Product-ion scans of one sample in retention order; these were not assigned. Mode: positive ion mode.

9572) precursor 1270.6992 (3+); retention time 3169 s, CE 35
strong (>30%): 1934.249 1964.035
medium (5-30%): 1905.418 1910.854 1928.909 1939.273 1942.325 1962.875 1981.423 1984.242 1985.853 1993.555 1994.615 1999.957

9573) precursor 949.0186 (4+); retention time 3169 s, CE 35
strong (>30%): 827.502 968.381 969.218 989.985 1032.623 1033.639 1184.137 1484.814
medium (5-30%): 583.409 828.509 926.514 930.350 1287.477 1936.049

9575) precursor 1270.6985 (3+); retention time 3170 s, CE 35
strong (>30%): 1999.021
medium (5-30%): 1951.050 1961.788 1967.315 1985.772 1998.206
weak (<5%): 1969.345 1979.475

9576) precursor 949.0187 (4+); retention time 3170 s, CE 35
strong (>30%): 827.476 930.227 968.388 969.223 990.060 1184.206 1484.107
medium (5-30%): 583.460 828.597 926.598 1032.660 1033.736 1484.964 1936.068

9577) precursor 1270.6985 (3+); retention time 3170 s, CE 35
strong (>30%): 1190.249 1910.840 1947.880 1956.675 1964.496 1974.282 1975.817 1978.343 1999.858
medium (5-30%): 1249.920 1924.286 1967.710 1977.652 1991.078

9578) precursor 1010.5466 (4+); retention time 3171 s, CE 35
strong (>30%): 1923.661 1955.866 1964.968 1996.219
medium (5-30%): 1894.897 1918.360 1922.815 1949.345 1961.161 1981.981 1987.048 1991.260 1993.766 1997.031

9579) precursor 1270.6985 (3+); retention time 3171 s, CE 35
strong (>30%): 1890.703 1907.918 1962.691 1967.188 1974.667 1983.292 1987.960 1993.564
medium (5-30%): 1902.143 1914.395 1915.838 1987.331 1989.964 1999.679

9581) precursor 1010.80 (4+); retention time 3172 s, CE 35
strong (>30%): 1961.643 1977.715 1981.605 1983.384 1984.275 1986.853
medium (5-30%): 1864.965 1917.724 1931.635 1954.812 1979.914 1987.965 1993.359 1997.256

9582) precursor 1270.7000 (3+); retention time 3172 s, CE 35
strong (>30%): 1243.301 1919.526 1944.661 1963.534 1973.211 1982.069 1983.057 1989.804 1990.683 1991.870
medium (5-30%): 1350.626 1936.943 1942.567 1971.761

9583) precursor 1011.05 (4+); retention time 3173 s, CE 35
strong (>30%): 1919.161 1955.259 1957.220 1966.366 1972.080 1973.709 1983.524 1995.784
medium (5-30%): 1892.001 1961.824 1968.924 1979.743 1989.209 1998.626

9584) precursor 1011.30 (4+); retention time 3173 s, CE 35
strong (>30%): 1935.156 1946.369 1947.939 1983.213 1990.315 1995.670 1999.704
medium (5-30%): 1884.358 1931.158 1955.970 1969.248 1989.346 1991.192 1997.937

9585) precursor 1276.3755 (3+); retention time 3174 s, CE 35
strong (>30%): 1969.643 1987.794 1996.411
medium (5-30%): 1803.723 1936.234 1955.754 1962.083 1971.172 1973.062 1981.543 1985.166 1990.885 1992.317 1998.995

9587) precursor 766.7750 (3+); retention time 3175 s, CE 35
strong (>30%): 1874.774 1981.809 1983.403 1988.531 1995.925 1999.705
medium (5-30%): 1782.264 1853.012 1887.462 1899.912 1949.868 1975.346 1977.666 1991.983

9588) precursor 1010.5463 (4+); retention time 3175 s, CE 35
strong (>30%): 1925.513 1957.516 1976.324 1997.121 1998.194
medium (5-30%): 1927.390 1973.418 1979.333 1983.509 1984.169 1985.753 1989.989 1991.702 1992.327

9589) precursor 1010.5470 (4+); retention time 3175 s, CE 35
strong (>30%): 1875.036 1887.667 1929.124 1939.506 1951.545 1958.911 1963.898 1978.760 1984.298 1985.078 1987.176 1989.501 1991.024 1999.575

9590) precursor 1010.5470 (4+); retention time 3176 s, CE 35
strong (>30%): 1906.438 1997.422
medium (5-30%): 1827.373 1861.449 1892.478 1965.178 1969.396 1971.719 1978.453 1980.152 1982.309 1987.908 1992.951 1994.888

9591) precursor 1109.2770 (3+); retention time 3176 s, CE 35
strong (>30%): 1958.871 1974.141 1979.963 1981.623 1986.490 1989.091 1998.415 1999.398
medium (5-30%): 1851.333 1867.007 1902.600 1947.385 1954.575 1990.000

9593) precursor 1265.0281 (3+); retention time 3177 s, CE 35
strong (>30%): 1972.749
medium (5-30%): 1248.834 1483.993 1775.345 1826.499 1864.262 1932.919 1936.568 1940.136 1964.287 1968.770 1969.554 1992.721 1994.524

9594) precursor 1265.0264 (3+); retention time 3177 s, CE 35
strong (>30%): 1983.169
medium (5-30%): 1109.064 1778.811 1841.305 1890.900 1929.073 1942.965 1971.526 1988.665 1992.269 1992.975 1994.389 1996.376 1997.738

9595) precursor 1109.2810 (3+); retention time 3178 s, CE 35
strong (>30%): 1910.910 1938.818 1944.231 1948.841 1962.006 1963.160 1969.087 1992.526 1999.263
medium (5-30%): 926.534 1927.680 1949.599 1953.165 1967.668

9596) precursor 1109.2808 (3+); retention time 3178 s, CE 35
strong (>30%): 1323.140 1867.237 1870.994 1892.044 1939.156 1957.094 1962.844 1969.291 1972.269 1973.427 1981.080 1986.077 1987.860
medium (5-30%): 1960.078

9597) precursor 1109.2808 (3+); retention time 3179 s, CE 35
strong (>30%): 1484.145 1986.111 1991.756 1996.311
medium (5-30%): 968.533 1283.687 1391.889 1825.360 1878.560 1923.231 1942.183 1950.177 1963.846 1995.299

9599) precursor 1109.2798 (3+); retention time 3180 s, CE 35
strong (>30%): 1979.828 1995.443
medium (5-30%): 1848.273 1915.520 1922.026 1924.041 1941.552 1959.834 1962.677 1970.247 1981.762
weak (<5%): 1900.060

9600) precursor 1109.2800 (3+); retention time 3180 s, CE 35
strong (>30%): 1981.024 1990.960 1992.716 1997.335
medium (5-30%): 1483.842 1897.340 1947.026 1950.624 1957.212 1965.531 1968.385 1969.200 1982.982 1997.941

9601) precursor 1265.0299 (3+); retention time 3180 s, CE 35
strong (>30%): 827.506 1483.770 1939.272 1960.519
medium (5-30%): 1032.574 1221.637 1230.389 1774.951 1859.208 1934.771 1941.180 1957.758 1980.976 1997.546

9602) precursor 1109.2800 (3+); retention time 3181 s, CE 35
strong (>30%): 968.922 1483.952 1484.635 1930.296 1931.111 1947.581 1958.695 1965.648 1973.622 1976.249
medium (5-30%): 1374.997 1485.398 1995.140 1999.284

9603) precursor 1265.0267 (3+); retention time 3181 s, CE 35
strong (>30%): 1877.994 1936.044 1940.740 1972.857 1978.374
medium (5-30%): 1248.081 1757.732 1857.321 1921.869 1938.557 1942.451 1976.669 1979.722 1990.873

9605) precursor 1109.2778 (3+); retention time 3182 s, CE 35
strong (>30%): 1947.254 1949.159 1971.958
medium (5-30%): 1871.865 1958.795 1964.861 1968.584 1981.922 1984.584 1987.423 1995.348 1996.271 1997.303 1998.100

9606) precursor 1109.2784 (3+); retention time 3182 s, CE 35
strong (>30%): 1484.307
medium (5-30%): 967.990 968.615 1391.719 1434.770 1483.549 1934.875 1936.027 1983.732 1988.615
weak (<5%): 1392.970 1475.069 1485.843 1927.663

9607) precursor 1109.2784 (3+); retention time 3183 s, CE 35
strong (>30%): 1904.468 1928.170 1935.370 1986.136 1989.096 1993.004 1998.096
medium (5-30%): 1865.366 1890.656 1895.914 1981.664 1995.464 1997.240 1999.529

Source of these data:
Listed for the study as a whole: food metagenome, blank sample
Instrument: LTQ-FT (Thermo Fisher Scientific)
Sample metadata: food: Yogurt; organism: food metagenome
Data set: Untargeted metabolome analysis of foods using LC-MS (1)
